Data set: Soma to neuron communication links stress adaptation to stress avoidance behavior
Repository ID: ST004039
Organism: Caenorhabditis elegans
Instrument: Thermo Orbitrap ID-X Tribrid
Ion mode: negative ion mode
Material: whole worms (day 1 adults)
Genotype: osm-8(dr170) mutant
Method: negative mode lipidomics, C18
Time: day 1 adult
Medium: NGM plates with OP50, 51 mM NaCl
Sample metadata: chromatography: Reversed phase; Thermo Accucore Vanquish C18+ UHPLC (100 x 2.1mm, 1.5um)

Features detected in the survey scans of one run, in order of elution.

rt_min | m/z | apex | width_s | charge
15.30 | 663.5198 | 4.6e4 | 11 | -
15.30 | 823.6094 | 4.5e4 | 8 | -
15.30 | 453.3581 | 4.4e4 | 32 | -
15.30 | 389.1448 | 4.2e4 | 43 | -
15.30 | 478.2373 | 3.8e4 | 18 | -
15.30 | 345.1187 | 3.7e4 | 21 | -
15.30 | 446.2109 | 3.7e4 | 23 | -
15.30 | 471.3323 | 3.4e4 | 14 | -
15.30 | 507.3537 | 3.3e4 | 20 | -
15.33 | 401.2540 | 8.6e4 | 32 | -
15.33 | 421.2438 | 8.5e4 | 12 | -
15.33 | 547.2758 | 7.6e4 | 114 | -
15.33 | 473.2021 | 6.3e4 | 148 | -
15.33 | 359.2435 | 5.5e4 | 151 | -
15.33 | 545.3328 | 5.4e4 | 14 | -
15.33 | 912.6373 | 5.2e4 | 9 | -
15.33 | 397.2591 | 5.0e4 | 117 | -
15.33 | 254.2204 | 5.0e4 | 75 | -
15.33 | 561.3277 | 5.0e4 | 67 | -
15.33 | 331.2124 | 4.9e4 | 46 | -
15.33 | 575.3432 | 4.8e4 | 30 | -
15.33 | 415.1604 | 4.8e4 | 134 | -
15.33 | 435.1866 | 4.8e4 | 8 | -
15.33 | 591.3382 | 4.5e4 | 23 | -
15.33 | 383.3162 | 4.5e4 | 11 | -
15.33 | 563.3069 | 4.5e4 | 56 | -
15.33 | 270.2517 | 4.3e4 | 50 | -
15.33 | 409.2954 | 3.9e4 | 14 | -
15.33 | 471.2960 | 3.9e4 | 17 | -
15.33 | 425.2903 | 3.8e4 | 30 | -
15.33 | 607.3330 | 3.6e4 | 11 | -
15.35 | 928.6247 | 1.3e5 | 12 | 1
15.35 | 332.1430 | 6.7e4 | 129 | -
15.35 | 448.2265 | 3.4e4 | 41 | -
15.38 | 770.5696 | 2.0e5 | 8 | 1
15.38 | 713.5357 | 6.8e4 | 12 | -
15.40 | 772.5851 | 1.7e5 | 9 | -
15.40 | 817.6423 | 4.6e4 | 6 | -
15.40 | 543.2440 | 3.3e4 | 9 | -
15.43 | 784.5464 | 1.5e5 | 8 | -
15.46 | 768.5540 | 1.4e5 | 8 | -
15.46 | 890.5491 | 8.4e4 | 6 | -
15.46 | 776.5807 | 5.7e4 | 9 | -
15.46 | 789.5395 | 5.5e4 | 6 | -
15.46 | 258.1062 | 4.2e4 | 70 | -
15.46 | 503.2126 | 3.8e4 | 29 | -
15.46 | 477.3065 | 3.3e4 | 18 | -
15.48 | 718.5386 | 2.1e5 | 8 | 1
15.48 | 719.3136 | 5.1e4 | 52 | 1
15.48 | 454.1926 | 4.8e4 | 18 | -
15.48 | 395.3162 | 3.5e4 | 15 | -
15.51 | 814.5955 | 1.1e5 | 8 | 1
15.51 | 830.5905 | 1.1e5 | 8 | -
15.51 | 367.1757 | 3.4e4 | 14 | -
15.51 | 457.3168 | 3.4e4 | 8 | -
15.53 | 802.6400 | 2.0e5 | 8 | 1
15.53 | 865.6358 | 9.5e4 | 8 | -
15.53 | 838.6166 | 8.2e4 | 6 | -
15.53 | 944.6637 | 7.9e4 | 6 | -
15.53 | 555.5356 | 7.8e4 | 6 | -
15.53 | 955.6430 | 6.4e4 | 15 | -
15.53 | 317.9765 | 5.2e4 | 21 | -
15.53 | 466.1927 | 3.3e4 | 9 | -
15.56 | 771.6347 | 1.5e5 | 8 | -
15.56 | 647.4738 | 6.1e4 | 6 | -
15.56 | 257.2120 | 4.0e4 | 32 | -
15.56 | 288.1167 | 3.5e4 | 9 | -
15.56 | 498.2188 | 3.4e4 | 20 | -
15.58 | 469.2287 | 3.6e4 | 21 | -
15.58 | 387.0257 | 3.4e4 | 9 | -
15.61 | 663.5200 | 1.1e5 | 14 | 1
15.61 | 954.6400 | 1.1e5 | 14 | -
15.61 | 764.5588 | 1.1e5 | 8 | -
15.61 | 523.5091 | 1.0e5 | 8 | -
15.61 | 818.6271 | 7.4e4 | 9 | -
15.61 | 453.2337 | 4.4e4 | 56 | -
15.61 | 452.1769 | 3.7e4 | 24 | -
15.61 | 529.3015 | 3.5e4 | 6 | -
15.63 | 794.5693 | 2.0e5 | 8 | 1
15.63 | 729.5876 | 9.1e4 | 6 | -
15.63 | 827.5879 | 7.0e4 | 8 | -
15.63 | 471.2959 | 3.4e4 | 9 | -
15.63 | 875.6118 | 3.2e4 | 9 | -
15.66 | 766.5747 | 2.2e5 | 8 | 1
15.66 | 305.0229 | 5.7e4 | 15 | -
15.66 | 299.0060 | 4.1e4 | 18 | -
15.66 | 436.1820 | 3.4e4 | 26 | -
15.71 | 313.0782 | 2.1e5 | 8 | -
15.71 | 701.5350 | 1.9e5 | 9 | -
15.71 | 775.5846 | 1.2e5 | 6 | -
15.71 | 742.5719 | 5.9e4 | 11 | -
15.71 | 459.1869 | 3.7e4 | 14 | -
15.74 | 802.5957 | 2.0e5 | 9 | 1
15.74 | 892.5644 | 1.3e5 | 8 | -
15.76 | 485.4570 | 2.0e5 | 8 | -
15.76 | 791.5547 | 1.1e5 | 8 | -
15.76 | 838.3054 | 1.1e5 | 8 | -
15.76 | 714.3006 | 8.3e4 | 6 | -
15.79 | 1474.1208 | 2.0e5 | 6 | 1
15.79 | 718.5384 | 1.9e5 | 8 | 1
15.79 | 830.5904 | 1.2e5 | 8 | 1
15.79 | 371.1342 | 4.3e4 | 38 | -
15.79 | 510.2187 | 3.6e4 | 23 | -
15.81 | 806.5690 | 2.2e5 | 8 | 1
15.81 | 657.5422 | 1.6e5 | 8 | -
15.81 | 908.5597 | 7.3e4 | 8 | -
15.81 | 630.5227 | 7.2e4 | 6 | -
15.81 | 1491.1195 | 6.6e4 | 6 | -
15.81 | 529.2649 | 6.0e4 | 21 | -
15.81 | 491.2128 | 5.3e4 | 123 | -
15.81 | 349.1863 | 5.2e4 | 238 | -
15.81 | 605.3173 | 5.2e4 | 24 | -
15.81 | 517.2285 | 4.8e4 | 40 | -
15.81 | 437.2023 | 4.5e4 | 41 | -
15.81 | 267.1600 | 4.4e4 | 52 | -
15.81 | 295.1548 | 4.2e4 | 18 | -
15.81 | 603.3017 | 4.0e4 | 15 | -
15.84 | 796.5461 | 2.2e5 | 8 | 1
15.84 | 455.2646 | 4.5e4 | 65 | -
15.84 | 455.3010 | 4.2e4 | 37 | -
15.84 | 549.2547 | 3.8e4 | 14 | -
15.84 | 309.1342 | 3.7e4 | 43 | -
15.84 | 443.3010 | 3.6e4 | 18 | -
15.84 | 395.3161 | 3.6e4 | 15 | -
15.86 | 834.6214 | 2.2e5 | 8 | 1
15.86 | 834.5624 | 1.4e5 | 6 | 1
15.86 | 702.5157 | 1.1e5 | 6 | -
15.86 | 416.0215 | 5.4e4 | 65 | -
15.86 | 457.3165 | 4.8e4 | 14 | -
15.86 | 479.2493 | 4.3e4 | 174 | -
15.86 | 323.1497 | 3.8e4 | 70 | -
15.86 | 296.2674 | 3.4e4 | 20 | -
15.86 | 575.2705 | 3.4e4 | 14 | -
15.89 | 782.5694 | 1.6e5 | 9 | 1
15.89 | 447.2595 | 8.0e4 | 53 | -
15.89 | 409.4046 | 5.6e4 | 29 | -
15.89 | 358.1949 | 5.3e4 | 21 | -
15.89 | 435.1868 | 5.0e4 | 21 | -
15.89 | 499.3271 | 4.9e4 | 40 | -
15.89 | 519.3171 | 4.8e4 | 40 | -
15.89 | 367.1757 | 3.9e4 | 11 | -
15.89 | 446.2473 | 3.9e4 | 12 | -
15.89 | 471.2960 | 3.9e4 | 11 | -
15.89 | 476.2579 | 3.6e4 | 12 | -
15.91 | 875.6121 | 8.5e4 | 8 | 1
15.91 | 411.3111 | 6.7e4 | 38 | -
15.91 | 849.6686 | 5.4e4 | 6 | -
15.91 | 559.2755 | 5.1e4 | 82 | -
15.91 | 455.3373 | 4.7e4 | 23 | -
15.91 | 397.2954 | 4.0e4 | 20 | -
15.91 | 281.1757 | 3.8e4 | 12 | -
15.91 | 439.3060 | 3.6e4 | 11 | -
15.94 | 858.6212 | 7.0e4 | 8 | -
15.94 | 662.5490 | 5.8e4 | 6 | -
15.94 | 551.2706 | 5.2e4 | 148 | -
15.94 | 934.6530 | 5.0e4 | 9 | -
15.94 | 273.9785 | 4.1e4 | 21 | -
15.94 | 818.6267 | 4.1e4 | 6 | -
15.94 | 416.2366 | 3.7e4 | 37 | -
15.94 | 817.6426 | 3.2e4 | 6 | -
15.96 | 689.5674 | 1.3e5 | 6 | -
15.96 | 321.1917 | 5.1e4 | 64 | -
15.99 | 677.5357 | 1.8e5 | 14 | -
15.99 | 995.6641 | 5.3e4 | 6 | -
16.01 | 764.5588 | 1.7e5 | 8 | -
16.01 | 794.5694 | 1.4e5 | 8 | -
16.01 | 711.6137 | 1.0e5 | 6 | -
16.01 | 299.0059 | 4.0e4 | 6 | -
16.04 | 453.2337 | 5.2e4 | 30 | -
16.04 | 305.0228 | 4.4e4 | 11 | -
16.04 | 281.1029 | 3.9e4 | 24 | -
16.07 | 893.6950 | 1.5e5 | 9 | 1
16.07 | 827.5605 | 4.9e4 | 6 | -
16.09 | 798.5623 | 2.2e5 | 12 | -
16.09 | 746.5608 | 1.8e5 | 9 | -
16.09 | 906.6656 | 1.7e5 | 8 | 1
16.09 | 667.5991 | 1.5e5 | 6 | -
16.09 | 944.6113 | 9.9e4 | 8 | 1
16.09 | 678.5387 | 7.4e4 | 11 | -
16.09 | 753.5873 | 6.2e4 | 6 | -
16.09 | 575.3436 | 6.0e4 | 21 | -
16.09 | 1008.6558 | 5.5e4 | 6 | -
16.09 | 297.0972 | 4.5e4 | 34 | -
16.09 | 443.3010 | 4.3e4 | 24 | -
16.09 | 579.3015 | 4.3e4 | 14 | -
16.09 | 438.1974 | 4.0e4 | 15 | -
16.09 | 459.1869 | 3.8e4 | 11 | -
16.12 | 830.6291 | 6.5e4 | 6 | -
16.12 | 425.2904 | 5.4e4 | 52 | -
16.12 | 513.2700 | 5.0e4 | 84 | -
16.12 | 563.2704 | 4.5e4 | 38 | -
16.12 | 515.3222 | 4.4e4 | 23 | -
16.12 | 559.3483 | 4.1e4 | 24 | -
16.12 | 392.2002 | 4.1e4 | 17 | -
16.12 | 253.1807 | 3.9e4 | 12 | -
16.12 | 494.2235 | 3.8e4 | 17 | -
16.12 | 469.2438 | 3.3e4 | 37 | -
16.14 | 943.6709 | 1.5e5 | 11 | 1
16.14 | 814.5953 | 1.2e5 | 9 | 1
16.14 | 1432.1078 | 7.3e4 | 6 | -
